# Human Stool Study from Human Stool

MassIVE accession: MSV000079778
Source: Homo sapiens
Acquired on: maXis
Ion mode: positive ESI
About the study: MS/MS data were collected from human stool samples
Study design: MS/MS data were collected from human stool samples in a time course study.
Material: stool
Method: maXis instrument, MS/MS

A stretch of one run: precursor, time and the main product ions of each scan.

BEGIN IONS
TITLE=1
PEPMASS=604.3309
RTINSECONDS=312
120.0795 32
133.0849 19
138.0912 27
144.0744 24
166.0869 19
168.0990 26
180.0999 63
182.0820 20
185.1647 23
251.1164 35
252.1144 20
270.1386 18
305.1898 20
341.1570 19
345.1498 19
420.1825 18
435.2161 21
436.2309 17
482.2213 18
584.2522 24
601.3161 18
604.3311 100
END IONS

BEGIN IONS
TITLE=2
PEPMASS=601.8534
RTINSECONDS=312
120.0764 40
126.0922 28
133.0863 61
144.0766 28
166.0878 39
169.0524 29
177.1116 36
180.0679 30
180.0997 77
212.1158 28
215.0489 71
251.1161 100
252.1170 34
270.1277 31
275.1740 33
279.1403 27
280.1689 27
301.1198 28
303.1590 49
313.1155 30
435.2171 40
583.2513 79
END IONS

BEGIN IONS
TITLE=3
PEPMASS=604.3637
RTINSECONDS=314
102.0679 38
111.0733 15
120.0804 15
124.0822 20
126.0904 13
131.0678 18
133.0853 100
146.0955 18
155.0993 20
159.0843 14
177.1099 50
180.1025 71
181.1031 15
182.0878 13
210.1210 14
251.1138 14
299.1352 13
359.1661 17
464.2173 16
465.2205 13
484.2548 14
584.2747 13
END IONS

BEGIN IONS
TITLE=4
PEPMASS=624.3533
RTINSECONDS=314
133.0852 15
144.0779 10
166.0875 10
177.1096 8
180.1006 15
188.1012 7
221.1328 7
297.1609 10
298.1669 7
299.1385 7
343.1637 11
344.1721 9
373.1761 10
377.1681 18
438.1992 12
466.2329 100
467.2386 56
468.2440 32
502.2550 9
591.3156 32
592.3215 13
622.0280 36
END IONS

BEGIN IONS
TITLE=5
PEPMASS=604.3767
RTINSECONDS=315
102.0681 23
133.0887 62
139.0421 15
146.0590 17
146.0943 15
166.0913 19
167.0354 15
168.1049 19
177.1160 23
180.1048 100
190.0870 15
221.1363 21
293.1877 19
302.1642 15
331.1761 20
343.1750 23
344.1747 17
462.2007 18
464.2184 20
482.2422 16
527.2390 15
530.2758 15
END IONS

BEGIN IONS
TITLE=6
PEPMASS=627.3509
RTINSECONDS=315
147.1131 14
166.0892 15
177.1135 11
180.1044 72
303.1782 17
343.1684 13
344.1770 16
359.1620 41
363.1635 13
377.1769 100
378.1793 34
466.2442 38
467.2446 22
468.2549 34
469.2614 14
484.2489 22
502.2616 63
503.2698 25
591.3245 17
592.3257 13
593.3398 18
625.2431 11
END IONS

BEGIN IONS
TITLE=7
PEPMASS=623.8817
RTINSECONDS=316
166.0873 9
180.1040 24
298.1685 11
305.1893 8
339.1401 8
343.1707 15
344.1763 16
345.1790 10
373.1786 22
374.1846 9
377.1763 40
466.2407 100
467.2467 40
468.2537 41
469.2566 10
502.2625 19
540.0150 8
591.3276 28
592.3298 17
593.3419 22
594.3453 10
622.0388 66
END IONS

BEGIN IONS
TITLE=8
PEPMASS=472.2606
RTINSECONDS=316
124.0800 4
168.0710 7
180.1079 100
181.1107 12
303.1801 18
304.1826 4
347.1715 16
348.1719 4
END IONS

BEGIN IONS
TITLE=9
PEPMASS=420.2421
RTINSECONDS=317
126.0954 5
130.0682 4
235.1302 7
236.1365 4
294.1454 10
295.1536 100
296.1561 24
420.2416 4
END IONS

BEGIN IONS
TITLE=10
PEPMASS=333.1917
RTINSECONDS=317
134.1036 20
144.0841 13
162.0974 16
210.1186 18
217.1399 28
227.1237 30
228.1327 17
229.1391 17
240.1389 17
241.1431 19
242.1499 17
243.1566 59
245.1352 66
246.1383 13
257.1342 14
257.1721 100
258.1747 17
260.1617 31
287.1459 20
301.1649 29
302.1720 35
333.1896 12
END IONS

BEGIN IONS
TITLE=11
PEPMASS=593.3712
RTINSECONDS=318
271.1587 5
285.1750 6
325.1717 4
343.1862 95
344.1944 100
345.1964 67
346.1984 9
466.2580 3
468.2755 62
469.2817 50
470.2893 35
471.2917 6
591.3495 6
593.3677 49
END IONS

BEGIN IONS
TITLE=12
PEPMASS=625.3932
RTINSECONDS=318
180.1118 5
289.1689 3
301.1702 15
329.1658 6
343.1835 16
344.1916 46
345.1933 11
466.2587 7
467.2629 3
468.2749 100
469.2782 33
470.2799 7
593.3658 66
594.3681 27
595.3691 6
END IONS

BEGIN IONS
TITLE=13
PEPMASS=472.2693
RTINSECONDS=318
124.0819 4
139.0446 4
150.0980 3
166.0933 4
168.0737 7
168.1104 17
180.1114 100
181.1146 10
303.1865 15
304.1857 3
346.1493 4
347.1773 16
348.1779 5
END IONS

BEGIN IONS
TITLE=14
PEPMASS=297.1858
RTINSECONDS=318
110.0655 13
124.0826 19
125.0896 9
126.0974 27
136.0826 25
152.0782 9
164.0785 23
166.0943 20
178.0949 10
180.1104 17
211.1339 49
212.1402 25
213.1477 9
225.1495 36
226.1559 12
269.1418 15
270.1498 22
271.1572 28
272.1637 11
283.1572 20
285.1740 100
286.1772 23
END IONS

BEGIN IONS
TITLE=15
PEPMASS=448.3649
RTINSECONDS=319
136.0838 16
148.0818 16
161.1424 17
166.0937 22
168.1081 18
179.1008 15
180.1110 27
193.1092 16
199.1876 15
211.0482 14
227.1902 21
228.1260 15
234.1262 15
267.1181 14
270.1252 15
273.2357 15
297.1679 14
308.1300 15
324.1622 27
344.1898 17
430.3535 100
431.3579 33
END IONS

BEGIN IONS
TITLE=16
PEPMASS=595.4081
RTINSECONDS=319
126.1020 8
166.1004 14
180.1170 8
285.1837 6
303.1956 6
343.1956 64
344.2043 87
345.2119 82
346.2140 38
347.2158 5
468.2895 21
469.2958 21
470.3100 100
471.0205 3
471.3106 80
472.3119 12
593.3859 34
595.4047 76
END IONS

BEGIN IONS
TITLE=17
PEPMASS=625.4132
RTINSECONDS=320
180.1170 9
289.1774 3
301.1801 13
329.1771 7
343.1947 15
344.2021 44
345.2057 9
466.2726 6
467.2775 4
468.2898 100
469.2932 30
470.2973 8
593.3842 63
594.3874 25
595.3914 7
END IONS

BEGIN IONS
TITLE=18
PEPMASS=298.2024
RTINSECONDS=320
122.1058 15
124.0862 34
126.1020 38
136.0871 21
152.0823 22
164.0839 14
166.0991 72
178.1001 23
180.1166 32
198.1311 17
211.1401 50
212.1475 42
213.1551 30
225.1571 30
226.1635 19
269.1501 17
270.1592 16
271.1670 39
272.1748 26
283.1707 19
285.1833 100
286.1863 25
END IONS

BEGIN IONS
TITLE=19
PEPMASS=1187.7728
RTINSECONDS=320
470.3052 4
593.3847 13
594.3871 5
595.4017 100
596.4033 26
597.4058 4
END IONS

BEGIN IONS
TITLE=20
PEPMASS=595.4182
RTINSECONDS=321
126.1040 11
166.1031 24
178.1034 3
180.1198 12
285.1881 5
303.2004 9
327.2028 5
343.1994 10
344.2078 29
345.2189 81
345.8308 4
346.2201 44
347.2216 6
468.2960 3
469.3034 4
470.3188 100
471.0318 9
471.3191 88
472.3192 17
593.3933 6
595.4149 78
END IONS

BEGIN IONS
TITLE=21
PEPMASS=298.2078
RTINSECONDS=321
124.0880 15
126.1041 35
134.1088 14
152.0856 31
160.0918 23
166.1029 90
178.1047 32
180.1203 29
198.1352 14
199.1404 12
211.1442 36
212.1505 31
213.1583 41
225.1601 35
226.1673 23
227.1750 12
269.1554 13
270.1620 18
271.1707 28
272.1783 34
285.1884 100
286.1918 23
END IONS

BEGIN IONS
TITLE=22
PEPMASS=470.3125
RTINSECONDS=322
124.0885 8
168.0829 8
180.1198 100
181.1221 8
303.2013 16
347.1955 23
END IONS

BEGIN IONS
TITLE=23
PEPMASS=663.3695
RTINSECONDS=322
166.1025 84
204.0855 27
297.1503 16
307.1964 23
325.1513 93
326.1545 29
327.1655 15
337.1517 100
339.1696 17
385.1784 19
448.2310 14
450.2488 30
462.2487 14
466.2440 28
478.2458 21
490.2465 63
491.2506 28
492.2599 19
522.2757 36
613.3231 16
631.3409 69
632.3411 30
END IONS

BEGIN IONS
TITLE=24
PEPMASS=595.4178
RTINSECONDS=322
126.1034 12
166.1024 22
180.1190 11
285.1874 4
303.1991 8
327.2017 4
343.1980 5
344.2061 15
345.2175 81
345.8283 4
346.2188 45
347.2206 5
470.3168 100
471.0289 7
471.3167 88
472.3178 18
595.4126 78
END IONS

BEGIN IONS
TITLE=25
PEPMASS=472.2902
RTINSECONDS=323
124.0879 5
168.0808 8
168.1174 4
180.1189 100
181.1221 13
303.1994 14
304.2029 3
347.1931 19
348.1949 4
END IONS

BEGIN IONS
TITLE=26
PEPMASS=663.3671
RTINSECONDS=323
166.1016 73
180.1179 41
190.0698 23
204.0835 30
289.1794 30
297.1517 23
307.2039 23
325.1483 100
326.1492 23
331.1956 23
337.1517 68
338.1526 34
433.2387 28
450.2477 24
466.2407 32
478.2387 43
490.2428 51
491.2386 25
492.2556 24
522.2729 23
631.3317 58
632.3402 34
END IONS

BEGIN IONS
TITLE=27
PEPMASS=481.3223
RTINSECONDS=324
145.1139 61
159.1308 47
161.1462 57
171.1323 57
173.1465 48
187.1638 72
197.1495 55
227.1630 50
233.1729 62
239.1628 46
243.1583 68
245.1741 45
309.2109 78
315.2594 100
323.2281 46
327.2214 59
339.2606 49
357.2755 44
369.2361 43
375.2858 52
385.2714 61
403.2839 42
END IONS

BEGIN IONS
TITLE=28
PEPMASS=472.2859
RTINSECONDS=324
124.0862 4
168.0797 8
168.1170 8
180.1176 100
181.1208 11
303.1970 13
347.1915 17
348.1902 5
END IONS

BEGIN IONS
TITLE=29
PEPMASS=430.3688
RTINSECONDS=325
126.1021 21
128.0806 38
152.0722 21
161.1464 30
166.1003 35
168.1171 23
180.1187 48
188.0813 25
191.0928 22
204.1193 17
206.1350 21
211.0922 17
233.1826 28
241.0953 17
241.1766 17
247.0860 20
273.2436 17
286.1794 28
293.2365 32
304.1518 19
343.1982 19
430.3706 100
END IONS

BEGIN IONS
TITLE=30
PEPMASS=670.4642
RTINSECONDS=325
102.0766 27
124.0863 33
133.0985 28
140.0912 27
166.1009 31
177.1268 27
180.1152 100
181.0655 37
201.1454 24
231.1162 29
249.1446 22
258.1412 23
268.1847 23
291.1960 25
313.1500 28
370.8557 22
408.2030 37
409.2078 23
429.2216 23
481.2370 27
543.3279 28
595.3973 27
END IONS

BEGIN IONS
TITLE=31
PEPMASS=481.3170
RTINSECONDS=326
119.0948 52
145.1124 61
157.1134 75
159.1309 69
161.1452 53
171.1290 60
173.1459 64
180.1156 48
187.1626 64
197.1479 51
227.1580 48
233.1713 58
257.1736 54
259.1893 50
309.2069 70
315.2544 100
323.2237 63
327.2187 72
339.2596 52
351.2198 67
375.2812 67
385.2645 55
END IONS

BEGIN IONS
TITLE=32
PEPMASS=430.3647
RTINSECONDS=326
100.0865 27
124.0867 25
128.0838 27
143.0968 21
158.1076 22
163.0540 21
166.0985 53
168.1147 64
180.1146 100
185.1431 24
234.1392 21
251.1281 31
257.0942 23
260.1439 28
284.1624 21
288.1524 21
293.2373 30
301.1786 25
302.1696 21
303.1770 34
304.1441 32
430.3602 58
END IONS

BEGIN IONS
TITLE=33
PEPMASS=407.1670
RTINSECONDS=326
116.0919 5
175.0904 4
180.1170 12
181.0654 5
181.1215 5
191.0471 5
216.1197 5
258.0502 23
260.0484 11
262.1242 4
281.1399 6
286.0487 100
286.1039 5
287.0544 13
288.0471 35
289.0477 4
304.0639 4
318.0748 17
319.0833 4
320.0756 11
346.1140 6
364.1176 7
END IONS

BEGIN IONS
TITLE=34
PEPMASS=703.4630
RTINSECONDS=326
124.0891 26
133.0951 94
134.0990 25
144.0878 28
156.0888 12
166.1019 37
168.1160 12
177.1260 100
178.1300 14
180.1159 56
181.0611 17
188.1223 17
210.1344 14
221.1552 18
241.1148 12
293.2080 17
303.1923 13
343.2005 15
391.2286 16
468.2866 19
594.3905 20
595.3882 27
END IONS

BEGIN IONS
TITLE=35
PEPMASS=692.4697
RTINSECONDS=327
102.0744 39
120.0911 25
124.0900 62
126.1034 45
133.0969 100
146.1052 28
155.1094 24
166.1030 36
168.1176 26
177.1232 73
180.1156 92
181.1198 27
211.1657 24
221.1519 27
223.1674 26
232.1553 27
303.1914 41
338.1525 30
405.1951 22
431.2195 89
432.2247 27
520.2488 24
END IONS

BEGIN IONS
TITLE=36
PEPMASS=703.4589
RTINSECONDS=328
133.0961 44
136.0860 22
166.1012 28
168.1128 25
173.1365 20
177.1252 29
180.1154 100
181.0661 18
181.1197 26
182.0659 20
202.0991 19
210.1295 32
221.1567 22
293.1999 18
303.1872 17
331.1880 21
347.1944 19
359.1786 18
360.2159 17
399.2140 28
411.0988 24
431.2117 21
END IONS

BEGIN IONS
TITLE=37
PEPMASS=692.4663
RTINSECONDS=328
133.0940 23
155.1084 16
166.0989 23
180.1135 96
181.0634 24
188.1128 25
197.1427 20
246.1110 16
266.1211 16
277.1755 17
291.1966 19
293.2035 21
331.1903 16
415.2163 21
431.2126 100
432.2187 32
433.2197 18
465.2277 15
470.2941 20
501.2805 19
504.2182 16
524.1904 17
END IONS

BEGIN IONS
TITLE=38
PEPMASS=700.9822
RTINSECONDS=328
110.0770 32
133.0956 24
148.0833 17
160.0986 18
166.0979 31
167.0400 20
168.1125 19
169.1190 17
177.1265 19
180.1139 100
181.1181 21
243.0869 18
293.2023 36
296.1703 17
303.1909 43
343.1940 17
359.1366 17
411.0958 17
469.2848 17
594.3870 20
595.3956 33
596.3807 18
END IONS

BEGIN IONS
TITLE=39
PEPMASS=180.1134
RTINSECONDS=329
91.0611 4
97.9770 4
105.0657 7
106.0722 23
107.0811 6
110.1061 4
115.0614 5
119.0822 4
120.0886 100
121.0957 72
122.1024 8
125.0664 5
132.0595 5
134.1036 13
135.0019 4
136.1174 5
138.0771 5
138.0977 8
144.0905 5
147.0500 4
162.1036 5
180.1123 48
END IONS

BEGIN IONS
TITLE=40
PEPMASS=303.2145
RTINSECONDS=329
117.0771 10
119.0925 3
120.0893 7
121.0957 7
129.0778 5
131.0940 5
141.0784 4
143.0941 10
145.1108 4
157.1111 9
159.1266 9
162.1010 6
180.1133 100
181.1148 9
183.1285 6
197.1445 6
199.1597 12
227.1544 4
239.1945 11
257.2051 15
258.2101 4
285.2021 5
END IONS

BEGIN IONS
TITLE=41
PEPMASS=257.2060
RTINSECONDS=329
129.0760 17
141.0810 30
142.0870 20
143.0923 33
152.0703 42
155.1027 17
156.0952 16
157.1101 26
159.1267 51
161.1391 19
165.0795 43
166.0840 24
167.0957 100
171.1256 17
182.1138 20
183.1248 38
184.1320 23
197.1437 29
199.1616 39
239.1965 31
240.2014 16
257.2072 20
END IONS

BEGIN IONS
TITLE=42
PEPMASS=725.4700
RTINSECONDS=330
120.0875 17
121.0926 17
129.1066 17
130.0970 25
133.0933 54
144.0853 68
166.0990 40
168.1116 26
175.1101 19
177.1222 100
180.1123 60
221.1458 22
233.1824 24
285.2003 18
293.1989 24
297.1411 17
305.2021 23
328.1625 18
345.1919 22
423.1968 18
599.3376 23
723.4922 21
END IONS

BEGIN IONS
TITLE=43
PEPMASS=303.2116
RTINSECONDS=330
105.0756 8
117.0760 24
120.0877 8
121.0948 13
129.0779 8
131.0927 10
133.1089 7
143.0927 25
155.0931 9
157.1088 15
159.1252 19
169.1090 8
180.1116 100
181.1142 10
183.1262 14
197.1414 9
199.1581 20
227.1551 7
229.2080 8
239.1926 15
257.2014 20
285.2008 9
END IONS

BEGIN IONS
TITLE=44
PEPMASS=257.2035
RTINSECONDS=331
129.0770 31
134.0718 18
138.1016 17
143.0954 29
144.0890 20
152.0708 37
153.0686 21
155.0914 32
156.0951 22
157.1143 17
158.0358 17
159.1240 51
164.0740 18
165.0755 42
166.0880 19
167.0583 18
167.0949 100
180.1103 21
196.1240 18
199.0873 16
199.1549 27
211.0869 19
END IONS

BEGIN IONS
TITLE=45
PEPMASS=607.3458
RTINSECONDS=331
120.0881 4
124.0827 5
132.0901 3
136.0843 6
168.1103 6
180.1113 100
181.1146 13
255.1612 8
257.1811 5
301.1313 8
301.1707 5
303.1859 43
304.1876 8
305.1904 5
331.1053 4
343.1776 3
464.2338 5
467.2510 4
468.2644 6
470.2813 4
482.2580 4
605.3284 4
END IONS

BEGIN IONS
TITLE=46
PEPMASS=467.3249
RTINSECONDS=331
102.0714 16
137.0687 16
162.1064 22
164.0755 17
168.1101 18
180.1112 100
181.1151 21
183.1219 23
189.1415 17
197.1452 18
203.1485 17
206.0931 18
207.0967 20
216.1140 31
262.1251 29
287.2239 17
290.1431 17
299.1472 20
308.1286 51
343.1432 22
345.1666 21
345.1991 19
END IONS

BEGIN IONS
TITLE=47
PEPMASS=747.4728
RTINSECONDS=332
133.0920 65
136.0837 14
144.0833 44
166.0950 19
166.1195 16
177.1211 49
180.1105 100
181.1119 18
188.1107 17
303.1877 37
305.2033 31
332.1653 20
344.1919 16
468.2695 40
469.2779 46
470.2898 17
487.2470 17
594.3687 41
595.3763 71
596.3776 14
714.3805 16
743.4407 17
END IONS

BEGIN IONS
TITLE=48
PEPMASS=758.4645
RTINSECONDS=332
102.0685 17
120.0882 22
124.0880 26
131.0750 22
133.0922 51
134.0950 14
144.0848 15
150.1008 18
155.1078 16
159.0956 22
166.0983 17
167.0949 15
177.1205 53
180.1109 49
221.1489 15
303.1853 14
305.2066 16
444.2234 14
634.2985 15
742.3802 14
755.9695 16
758.4646 100
END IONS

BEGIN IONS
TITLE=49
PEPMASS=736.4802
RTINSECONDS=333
102.0705 14
133.0931 17
168.1086 27
177.1218 23
180.1101 100
181.0603 16
181.1166 17
229.1640 12
275.1799 12
287.1465 13
293.1997 26
303.1842 18
305.1932 19
343.0957 12
343.1765 14
344.1054 12
432.2474 14
433.2389 17
470.2695 14
552.2264 14
557.2077 13
584.2984 13
END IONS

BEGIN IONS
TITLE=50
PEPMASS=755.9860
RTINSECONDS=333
102.0737 26
124.0858 57
133.0921 100
144.0829 22
146.1028 28
168.1070 31
177.1201 89
180.1104 63
188.0744 21
188.1108 23
199.1054 21
199.1350 42
211.1178 23
221.1528 29
293.2001 29
304.1768 21
384.1717 21
447.1178 21
447.2184 25
468.2706 24
727.3930 22
754.3947 21
END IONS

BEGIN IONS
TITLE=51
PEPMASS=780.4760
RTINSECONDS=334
117.0939 4
131.0754 4
133.0914 17
144.0845 25
166.0942 11
168.1087 6
177.1208 17
178.1196 3
180.1102 19
210.1245 3
221.1483 9
244.1214 4
249.1396 4
293.1969 4
305.1997 8
310.2012 5
652.3233 4
653.3070 5
777.4648 8
777.9785 9
778.4635 5
780.4774 100
END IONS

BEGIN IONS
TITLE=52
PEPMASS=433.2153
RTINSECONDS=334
110.0708 19
129.1042 17
131.0907 17
133.1071 31
139.1219 27
150.1196 19
166.0884 28
168.1090 37
180.1087 100
182.1154 23
211.1384 25
223.0879 20
241.1146 19
255.1426 18
266.1141 22
293.2125 17
309.2053 22
316.1792 19
343.1814 23
344.1857 20
345.1996 19
398.2546 30
END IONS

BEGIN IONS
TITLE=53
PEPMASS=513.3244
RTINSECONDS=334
102.0720 12
133.0921 44
137.0635 7
144.0841 19
146.1019 18
148.0816 7
155.1031 12
162.1362 8
168.1112 13
177.1194 30
180.1090 100
188.1098 13
192.0751 8
202.0767 7
221.1482 10
223.1546 9
241.1365 8
277.1369 7
321.1474 9
388.1941 14
396.3446 10
437.2574 8
END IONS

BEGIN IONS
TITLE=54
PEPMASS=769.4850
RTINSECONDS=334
102.0720 11
124.0903 11
126.0927 12
133.0921 38
144.0824 22
166.0990 16
168.1124 19
177.1193 26
180.1096 100
181.1119 19
188.1107 28
210.1277 11
221.1458 16
287.1632 11
292.2100 10
303.1821 18
305.1938 13
323.1427 10
339.1346 17
466.2421 15
483.2856 10
767.4080 10
END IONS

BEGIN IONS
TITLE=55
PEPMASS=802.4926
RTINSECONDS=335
123.0506 5
133.0920 17
144.0836 21
157.0925 6
166.0947 15
177.1194 19
180.1101 12
188.1101 12
199.1901 8
210.1246 9
221.1459 7
227.1866 11
232.1370 5
237.1362 6
245.1371 9
327.1833 8
331.1838 6
334.1893 26
336.1914 6
356.2299 10
800.4794 5
802.4860 100
END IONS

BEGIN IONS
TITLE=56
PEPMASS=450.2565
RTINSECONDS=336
108.0868 5
110.0767 9
161.1400 5
166.0923 6
168.1069 5
180.1116 15
250.1208 6
251.1264 4
252.1322 3
255.2236 4
265.1423 4
293.2211 3
307.1536 4
309.1370 3
310.1425 11
325.1675 100
326.1709 30
327.1483 13
406.3200 6
430.3520 23
431.3533 9
450.2568 12
END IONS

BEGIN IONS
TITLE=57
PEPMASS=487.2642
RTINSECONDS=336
108.0840 20
123.0576 15
130.0760 11
143.0940 10
150.0600 14
150.0984 29
151.0839 16
153.0606 30
165.0613 26
166.0939 22
168.1084 100
169.1108 21
177.1172 12
180.1082 59
195.0711 27
224.0979 11
275.1895 14
281.1305 11
293.2002 17
343.1937 11
360.1603 24
455.1939 13
END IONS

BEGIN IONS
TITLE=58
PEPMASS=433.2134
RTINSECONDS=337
108.0852 31
120.0868 24
121.1048 24
165.0763 40
166.0933 85
168.1059 96
179.1000 36
180.1090 100
188.0746 31
220.1053 25
227.1234 26
230.1305 24
244.1476 26
255.1431 30
266.1148 30
276.1394 25
291.1410 36
293.1942 45
298.1508 31
308.1213 33
309.1330 24
345.1897 61
END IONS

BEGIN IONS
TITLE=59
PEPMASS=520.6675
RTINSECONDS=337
102.0713 66
111.0757 24
124.0858 34
126.0928 24
133.0917 100
134.0964 27
146.1009 26
153.0871 23
160.0803 21
166.0912 29
168.1060 37
177.1184 37
180.1069 69
210.1146 23
219.1007 24
233.0431 22
262.1376 21
288.1314 21
330.0918 23
345.1866 26
458.2450 23
471.2889 31
END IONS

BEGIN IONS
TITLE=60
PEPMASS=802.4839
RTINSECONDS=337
102.0706 27
124.0842 18
133.0905 87
144.0854 16
146.1003 27
155.1063 18
166.0946 20
175.1000 17
177.1187 90
180.1083 53
211.1485 23
221.1454 17
226.1302 18
227.1813 19
288.1347 19
293.1983 18
303.1798 31
305.1968 18
596.3840 18
678.4114 16
799.4729 16
802.4843 100
END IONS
